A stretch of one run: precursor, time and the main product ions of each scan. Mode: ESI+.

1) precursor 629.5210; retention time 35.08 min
517.4236 : 100
431.3375 : 18
543.4867 : 15
487.4040 : 7
461.3413 : 5
475.4304 : 4
364.2638 : 4

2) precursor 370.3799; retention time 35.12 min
352.4170 : 100
355.0884 : 43
353.4149 : 11
334.4037 : 9
335.4157 : 7
329.1776 : 4
310.0777 : 3
123.0909 : 3

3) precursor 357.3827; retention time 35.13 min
213.2404 : 100
184.2058 : 89
287.0063 : 83
185.2096 : 66
212.2372 : 65
268.9960 : 46
339.3789 : 44
241.2723 : 35
128.9538 : 33
156.1750 : 30
157.1777 : 26
185.8544 : 25
164.9309 : 18
185.0994 : 17
157.9889 : 17
143.0419 : 16
252.2186 : 16
192.0104 : 16
261.3135 : 12

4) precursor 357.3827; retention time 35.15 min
339.4040 : 100
312.3851 : 43
269.0920 : 32
340.3498 : 19
273.1264 : 14
235.2976 : 11
156.0422 : 9
287.2995 : 9
139.1169 : 9
313.0684 : 9
283.2861 : 8
275.8887 : 8
231.0839 : 8
245.2312 : 7
268.0714 : 6
172.1048 : 6
285.2027 : 6
184.8485 : 5
133.1784 : 5
326.2885 : 5
227.1073 : 4
242.2295 : 4

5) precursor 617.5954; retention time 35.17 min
320.3225 : 100
599.5801 : 33
600.5964 : 21
505.4951 : 17
557.5421 : 16
559.6472 : 12
533.2993 : 11
572.7263 : 7
499.9829 : 7
558.4916 : 7
601.5511 : 6
225.1272 : 6
581.6382 : 6
556.6091 : 6
448.9574 : 6
515.4070 : 6
298.3044 : 5
578.2850 : 5
207.0890 : 5
291.2150 : 5
516.1790 : 5
382.2529 : 4

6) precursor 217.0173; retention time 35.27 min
154.9955 : 100
173.1048 : 99
199.0764 : 78
157.0098 : 66
157.9441 : 15
111.0341 : 13
129.0638 : 12
130.0441 : 12
175.1514 : 10
161.1701 : 7
187.2065 : 5
200.1389 : 4
159.0771 : 3
130.9882 : 3
132.9748 : 3

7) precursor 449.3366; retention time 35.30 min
128.9535 : 100
123.1170 : 99
109.1008 : 88
312.1391 : 78
169.8303 : 74
337.3254 : 71
368.0059 : 67
343.2618 : 65

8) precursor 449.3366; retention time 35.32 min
431.3999 : 100
432.5134 : 34
393.1281 : 20
389.2784 : 16
403.4473 : 16
413.3685 : 14
418.0793 : 9
123.0143 : 9
433.4286 : 8
414.2748 : 8
365.1681 : 7
317.3645 : 7
405.0905 : 6
308.2408 : 6
361.3310 : 6
337.2670 : 6
239.1525 : 5
151.1352 : 5
296.0833 : 5
138.9781 : 5
407.1812 : 5
399.4745 : 5

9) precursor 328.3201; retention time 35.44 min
311.2453 : 100
298.2820 : 45
253.0648 : 16
310.2398 : 16
251.0471 : 13
268.3055 : 12
299.2788 : 5
293.1996 : 4
174.9791 : 3
269.0466 : 3

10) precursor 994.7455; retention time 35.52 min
295.1337 : 100
639.3061 : 96
629.5576 : 92
628.5985 : 79
646.5563 : 71
647.5176 : 57
909.4680 : 52
627.5942 : 50
278.2557 : 48
296.1492 : 42
516.4544 : 37
976.4690 : 37
279.2683 : 35
665.6139 : 34
923.7697 : 33
277.2313 : 32
351.3048 : 32
959.5366 : 31
977.7225 : 31
369.2910 : 30
353.2155 : 25
490.4548 : 24

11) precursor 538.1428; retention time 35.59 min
521.1999 : 100
520.3519 : 51
505.1159 : 29
397.4450 : 17
478.2751 : 13
283.1068 : 12
519.2906 : 11
299.1931 : 7
494.8287 : 7
480.5322 : 6
280.8141 : 5
528.6280 : 5
493.5175 : 5
464.3545 : 5
479.4644 : 4
453.9626 : 4
366.6633 : 4
475.2558 : 4
294.2823 : 4
352.4110 : 4
496.4931 : 4
435.6823 : 4

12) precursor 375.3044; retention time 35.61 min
207.1727 : 100
263.1599 : 68
357.3008 : 52
319.2114 : 26
358.3641 : 11
249.1982 : 7
264.1876 : 6
317.3130 : 6
165.1478 : 6
208.0968 : 6
151.0551 : 6
301.2799 : 5
329.2461 : 5
175.2021 : 4
315.1567 : 4
347.4052 : 4
290.0074 : 4
291.0211 : 4
359.2263 : 4
163.1273 : 3

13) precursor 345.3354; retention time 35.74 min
327.3401 : 100
92.9267 : 82
74.9732 : 18
313.3676 : 16
197.0445 : 14
211.0698 : 12
247.0449 : 11
175.0370 : 9
328.2346 : 9
201.0357 : 8
187.0845 : 8
299.2724 : 8
177.9087 : 7
283.3296 : 6
135.0516 : 6
163.1351 : 6
177.0806 : 6
167.0505 : 6
269.1717 : 5
147.0396 : 5
260.1656 : 4
303.1548 : 4

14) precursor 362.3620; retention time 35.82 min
345.4271 : 100
344.3558 : 68
347.6708 : 25
303.1664 : 23
289.1892 : 22
165.1240 : 20
318.1868 : 15
223.1475 : 14
335.2120 : 14
233.2570 : 14
307.2035 : 13
250.2659 : 13
237.0539 : 13
305.3395 : 12
254.1627 : 12
299.2880 : 12
271.0875 : 11
270.3193 : 10
191.1680 : 10
281.0863 : 9
194.2019 : 8
319.1951 : 8

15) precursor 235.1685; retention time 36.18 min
217.1930 : 100
179.1750 : 90
192.9814 : 71
180.1220 : 22
165.1504 : 18
109.0192 : 16
199.2540 : 16
189.1497 : 13
137.1275 : 12
135.0578 : 10
128.9199 : 10
113.9719 : 10
175.1024 : 10
121.1209 : 9
118.9929 : 8
118.0919 : 8
139.1177 : 8
164.1283 : 8
113.0163 : 7
146.9533 : 7
190.0587 : 6
176.1041 : 6

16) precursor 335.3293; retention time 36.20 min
317.3100 : 100
191.2273 : 21
167.1806 : 20
123.0284 : 15
149.0777 : 13
209.2093 : 12
277.3031 : 11
109.0137 : 11
318.2625 : 10
151.0688 : 9
111.1047 : 8
251.2583 : 7
291.1398 : 6
85.0436 : 6
263.3241 : 6
95.1237 : 5
125.1265 : 5
163.1482 : 5
135.1100 : 4
253.1263 : 4
247.2246 : 4
183.1757 : 4

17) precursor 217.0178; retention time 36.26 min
217.0176 : 100
155.0700 : 26
173.0805 : 19
111.0436 : 6
199.0961 : 4
157.0977 : 3
114.0907 : 2
90.9105 : 1
161.0950 : 1
192.2226 : 1
129.1358 : 1

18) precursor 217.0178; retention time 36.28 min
199.1033 : 100
173.0526 : 88
157.0976 : 67
155.0914 : 63
159.2084 : 10
91.0531 : 7
158.0967 : 7
129.0046 : 7
121.1228 : 4
175.9400 : 4
175.1289 : 4
119.0256 : 4

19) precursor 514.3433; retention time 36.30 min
458.2980 : 100
402.2805 : 17
459.3213 : 11

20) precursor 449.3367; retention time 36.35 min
431.3976 : 100
389.2608 : 13
432.3563 : 12
391.3443 : 8
307.3555 : 7
364.7461 : 6
377.2168 : 6
275.1181 : 6
293.2353 : 5
413.4748 : 5
257.0998 : 4
444.1998 : 4
433.2747 : 4
405.2895 : 4
317.3160 : 3
407.2637 : 3
219.1848 : 3

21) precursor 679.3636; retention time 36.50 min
662.5532 : 100
661.6158 : 67
619.3990 : 27
621.4680 : 23
616.9393 : 19
660.7460 : 18
536.5101 : 16
184.1165 : 15
181.1373 : 13
547.6187 : 13
555.5302 : 12
205.1974 : 11
537.5280 : 11
605.5414 : 11
634.9202 : 10
443.3743 : 10
671.0159 : 10
653.3463 : 10
336.4182 : 9
413.1758 : 9
184.9976 : 9
635.9103 : 8

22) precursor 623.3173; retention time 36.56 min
623.3165 : 100
434.1570 : 63
433.1541 : 41
435.1594 : 12
147.1168 : 8
244.9974 : 7
377.0915 : 7
378.0948 : 7
148.1202 : 4
295.1091 : 4
566.2512 : 3
321.0283 : 3
296.1128 : 3
189.1640 : 3
239.0466 : 3
510.1870 : 2
190.1673 : 2
223.0518 : 2

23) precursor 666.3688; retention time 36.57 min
621.3091 : 100
509.1848 : 51
433.1537 : 30
453.1222 : 25
279.1141 : 21
223.0518 : 20
271.2055 : 11
335.1768 : 7
215.1429 : 7
565.2473 : 6
377.0910 : 5
622.3129 : 5
397.0603 : 4
147.1168 : 4
244.9971 : 3

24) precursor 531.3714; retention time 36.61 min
513.4514 : 100
471.4942 : 24
495.4730 : 17
473.2628 : 13
449.1526 : 13
496.5055 : 10
447.2751 : 10
523.1685 : 9
446.0645 : 9
475.2237 : 8
279.1341 : 8
514.5511 : 7
181.0873 : 7
151.1307 : 7
431.3441 : 6
401.1608 : 6
448.2150 : 6
488.3771 : 6
207.2385 : 5
371.0901 : 5
433.6733 : 5
233.0881 : 5

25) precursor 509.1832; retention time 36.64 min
453.1305 : 100
223.0136 : 11
279.0916 : 8
397.0995 : 4

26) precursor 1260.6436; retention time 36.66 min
950.5398 : 100
951.1507 : 68
774.6036 : 47
1115.0037 : 20
1175.4404 : 16
640.4851 : 12
974.1131 : 8
853.5367 : 8
1242.8652 : 7
987.5917 : 7
1224.3573 : 5

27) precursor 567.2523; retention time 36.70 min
511.1904 : 100
455.1279 : 42
567.2536 : 41
223.0516 : 35
224.0548 : 31
280.1172 : 27
510.1874 : 27
454.1242 : 23
279.1138 : 20
216.1458 : 19
272.2085 : 19
281.1198 : 18
273.2114 : 18
225.0571 : 15
378.0937 : 13
337.1829 : 12
215.1427 : 12
377.0910 : 10
217.1494 : 10
271.2061 : 10
336.1797 : 8
399.0639 : 7

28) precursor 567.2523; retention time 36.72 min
511.2006 : 100
510.2412 : 26
337.1846 : 8
336.1601 : 7
272.1523 : 5
455.1190 : 5
273.2357 : 4
335.1385 : 4

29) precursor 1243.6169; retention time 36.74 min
622.3716 : 100
621.3545 : 68
623.4561 : 59
510.2591 : 3

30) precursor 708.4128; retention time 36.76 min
621.3536 : 100
690.6959 : 20
184.0424 : 18
691.6335 : 16
663.5641 : 10
689.5818 : 10
622.4745 : 9
565.2964 : 8
345.3337 : 7
673.5875 : 6
623.4457 : 5
610.6057 : 5
486.3878 : 5
652.2708 : 5
185.1791 : 5
662.5905 : 4
324.2267 : 4
627.6645 : 4
596.4735 : 4
664.2055 : 4
661.3889 : 3
665.1967 : 3

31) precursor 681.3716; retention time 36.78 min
621.3220 : 100
622.3306 : 30
663.5832 : 11
672.6971 : 4
184.0190 : 4
662.6801 : 3

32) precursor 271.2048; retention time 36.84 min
215.1516 : 100
159.0344 : 42
121.0482 : 7
253.2755 : 4
213.2364 : 3

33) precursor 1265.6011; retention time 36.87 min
644.3452 : 100
645.3459 : 60
643.3372 : 60

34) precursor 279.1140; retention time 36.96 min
223.0326 : 100
215.1049 : 34
205.0588 : 19
261.2247 : 7
187.1120 : 7
192.9568 : 5
159.1337 : 4
225.0625 : 3

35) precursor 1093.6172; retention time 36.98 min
473.3580 : 100
361.2208 : 47
621.3864 : 42
417.3513 : 31
305.0988 : 12
249.0927 : 9
473.9924 : 3

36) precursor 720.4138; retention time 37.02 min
621.3500 : 100
184.0465 : 15
702.6297 : 5
605.7117 : 5
678.4510 : 4
701.7006 : 3
703.5431 : 3

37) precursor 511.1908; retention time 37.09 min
511.1903 : 100
455.1280 : 29
454.1252 : 17
223.0516 : 16
224.0549 : 15
225.0570 : 7
280.1172 : 6
281.1201 : 4
279.1134 : 4
453.1212 : 3
399.0654 : 3
398.0623 : 2
298.1271 : 2
299.1295 : 2
297.1255 : 1
242.0654 : 1
241.0624 : 1

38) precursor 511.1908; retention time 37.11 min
455.1507 : 100
454.1691 : 70
453.1541 : 11
222.9789 : 10
224.0222 : 9
280.0987 : 7
279.1310 : 5
225.0701 : 4
398.0935 : 4
281.1182 : 3
399.1741 : 3

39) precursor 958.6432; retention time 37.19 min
621.3086 : 100
509.1840 : 95
453.1244 : 27
279.1143 : 24
565.2469 : 20
335.1755 : 18
271.2054 : 15
223.0518 : 14
215.1425 : 8
433.1536 : 6
557.5292 : 4
701.1603 : 3
454.1086 : 3
419.1243 : 3
538.3245 : 3
174.8540 : 3
820.0750 : 3

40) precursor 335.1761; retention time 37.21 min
335.1805 : 100
279.0564 : 69
243.1132 : 31
271.2733 : 21
222.9992 : 16
277.1831 : 8
281.1815 : 6
317.3220 : 6
215.1094 : 5
205.1090 : 3
283.1638 : 2

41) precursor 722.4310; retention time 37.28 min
623.4294 : 100
705.6718 : 67
704.6841 : 38
184.0871 : 35
622.3030 : 32
496.4714 : 31
621.4568 : 24
385.3802 : 17
468.2726 : 13
664.3573 : 12
666.4402 : 11
677.5602 : 11
634.6246 : 10
532.3012 : 10
638.2719 : 10
679.0105 : 9
696.2644 : 9
504.3599 : 9
469.3748 : 8
577.6857 : 8
637.2551 : 8
607.5576 : 8

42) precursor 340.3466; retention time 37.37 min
323.3682 : 100
305.3401 : 46
303.3400 : 4
256.2791 : 3
304.3558 : 3

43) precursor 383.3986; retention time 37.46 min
285.3338 : 100
327.0801 : 37
365.3592 : 35
284.3311 : 26
128.9555 : 21
365.3145 : 19
97.1012 : 18
135.9216 : 18
155.1327 : 16
178.8017 : 16
97.8852 : 16

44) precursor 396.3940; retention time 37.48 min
223.0516 : 100
241.0623 : 22
159.0803 : 20
205.0408 : 11
284.3300 : 8
195.0564 : 7
147.0205 : 6
239.0461 : 6
175.0149 : 6
378.3708 : 5
128.9534 : 5
143.0851 : 4
141.0693 : 4
303.0187 : 4
109.1002 : 3

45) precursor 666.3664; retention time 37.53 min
621.3087 : 100
509.1844 : 38
565.2471 : 12
335.1769 : 10
279.1138 : 8
453.1221 : 7
271.2054 : 6
433.1535 : 6
223.0517 : 4

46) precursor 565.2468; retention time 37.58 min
509.1934 : 100
335.1162 : 23
271.1513 : 11
453.1679 : 7
279.1244 : 6
547.4692 : 5

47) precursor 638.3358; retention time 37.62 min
583.3400 : 100
622.5479 : 32
621.6508 : 27
582.2669 : 20
557.3791 : 8
579.5674 : 7
527.2174 : 7
555.0662 : 5
400.3366 : 5
526.3203 : 4
433.3391 : 4
561.1804 : 4
581.3674 : 4
495.4004 : 4
383.3594 : 3
604.2668 : 3

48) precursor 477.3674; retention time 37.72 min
128.9534 : 100
140.0090 : 42
183.9012 : 41
101.9717 : 38
196.9205 : 37
131.0869 : 36
138.8402 : 35
169.9513 : 35
358.7849 : 34
252.0852 : 34
419.9880 : 33

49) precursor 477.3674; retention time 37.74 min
459.4912 : 100
460.5644 : 39
421.3827 : 17
417.2390 : 14
389.4508 : 11
419.4233 : 10
420.4122 : 8
393.3175 : 7
418.3388 : 7
432.3279 : 6
191.2409 : 6
433.3781 : 5
469.4636 : 5
458.3224 : 5
431.4374 : 4
413.4097 : 4
317.2745 : 4
307.3148 : 4
351.4048 : 4
392.1705 : 4
366.2672 : 4
149.0311 : 4

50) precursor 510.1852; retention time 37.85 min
237.0790 : 100
239.0755 : 77
238.0797 : 29
454.1255 : 10
223.0514 : 10
510.1872 : 10
224.0554 : 7
180.1741 : 3
208.1704 : 3

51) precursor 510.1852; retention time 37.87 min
461.1464 : 100
237.0121 : 13
239.0408 : 12
454.2405 : 9
492.4563 : 6
460.3118 : 6
237.9608 : 5
453.1128 : 3

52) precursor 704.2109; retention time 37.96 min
184.0803 : 100
686.7222 : 38
669.3627 : 24
447.2768 : 21
445.2661 : 14
695.4132 : 13
646.5201 : 12
628.6912 : 12
641.5776 : 12
521.3427 : 11
668.3184 : 11
431.2704 : 11
644.4808 : 10
645.6325 : 10
373.2207 : 10
685.6335 : 9
616.9438 : 9
586.7105 : 8
673.0522 : 7
452.1215 : 7
485.4478 : 7
516.7418 : 7

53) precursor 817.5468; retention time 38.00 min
632.2891 : 100
576.3004 : 63
688.4359 : 22
219.1963 : 7
505.2446 : 5
799.5759 : 3
687.5598 : 3
575.2773 : 3

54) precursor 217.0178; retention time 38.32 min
199.1612 : 100
155.0086 : 75
173.0382 : 66
157.0883 : 42
130.0777 : 8
159.0747 : 6
175.0866 : 5
111.0705 : 5
147.0907 : 3

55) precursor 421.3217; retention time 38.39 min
403.4073 : 100
376.1803 : 50
277.1230 : 37
127.0592 : 28
128.0497 : 27
404.4196 : 26
276.1215 : 20
295.1605 : 18
129.0146 : 14
293.2009 : 14
263.1344 : 12
85.0582 : 12
275.1359 : 11
294.3217 : 11
291.2006 : 11
141.0586 : 9
309.0185 : 8
155.0381 : 7
359.2705 : 7
262.2230 : 6
247.2693 : 6
281.3295 : 5

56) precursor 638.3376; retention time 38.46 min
582.2452 : 100
526.1812 : 30
581.2457 : 14
525.1726 : 12
393.0839 : 7
394.0883 : 6
225.2729 : 4
270.3112 : 4
119.1233 : 4
133.9293 : 3

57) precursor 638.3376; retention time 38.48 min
582.2552 : 100
581.2774 : 21
620.5519 : 11
621.4691 : 11
603.5131 : 6

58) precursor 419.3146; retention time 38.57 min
275.0353 : 100
126.9838 : 76
293.1063 : 43
85.0741 : 21
289.1551 : 14
261.0161 : 14
148.9008 : 13
141.0155 : 11
113.0129 : 9
71.0356 : 8
307.1717 : 5
401.3701 : 4
279.1062 : 3

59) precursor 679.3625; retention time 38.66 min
662.5757 : 100
661.5137 : 52
621.5439 : 30
635.0665 : 24
574.3630 : 23
594.2133 : 23
521.6208 : 22
595.1461 : 20
184.0662 : 19
381.2349 : 17
485.3873 : 15
507.3758 : 15
649.4593 : 13
431.7079 : 13
339.1661 : 11
622.1818 : 11
591.6689 : 11
605.1897 : 11
643.5132 : 10
359.3218 : 10
224.2285 : 9
657.0834 : 9

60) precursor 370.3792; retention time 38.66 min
352.3569 : 100
195.0357 : 64
116.9677 : 8
329.0058 : 7
310.9956 : 5
128.9534 : 5
268.9484 : 3

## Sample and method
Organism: Homo sapiens
Mass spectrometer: LTQ Orbitrap Velos
Method: lipidomics, positive mode
Time: 24 hours
Treatment: MERS-CoV delta4b mutant infection
Material: Calu-3 2B4 cells
Project: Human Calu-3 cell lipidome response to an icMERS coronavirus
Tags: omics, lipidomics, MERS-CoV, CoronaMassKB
